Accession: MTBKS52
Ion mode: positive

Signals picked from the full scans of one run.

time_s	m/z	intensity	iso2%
1087	105.963	1.2e1	-
1087	137.973	1.2e1	-
1087	529.668	1.0e1	-
1088	139.968	5.9e1	-
1088	414.726	4.1e1	-
1088	309.834	1.1e1	-
1088	451.767	1.0e1	-
1089	263.854	3.4e1	-
1089	102.019	1.3e1	-
1089	455.749	1.3e1	-
1089	206.917	1.3e1	-
1089	127.459	1.0e1	-
1090	408.756	3.5e1	-
1090	338.829	3.1e1	-
1090	117.939	2.4e1	-
1090	142.964	6.6e1	-
1090	480.683	1.6e1	-
1091	195.917	1.2e1	-
1091	145.942	3.7e1	-
1091	248.859	1.2e1	-
1091	108.965	1.0e1	-
1092	310.834	3.0e1	-
1092	288.888	1.0e1	-
1092	143.960	4.5e1	-
1093	412.734	1.4e1	-
1093	144.982	1.1e1	-
1093	453.768	1.8e1	-
1094	363.773	3.3e1	-
1095	414.723	2.7e1	-
1096	263.862	3.5e1	-
1096	100.935	1.1e1	-
1097	159.971	4.6e1	-
1097	153.947	1.1e1	-
1098	130.011	1.3e1	-
1098	137.967	1.1e1	-
1099	143.964	4.7e1	-
1099	304.881	1.5e1	-
1100	118.950	1.9e1	-
1100	131.979	1.0e1	-
1100	159.968	3.9e1	-
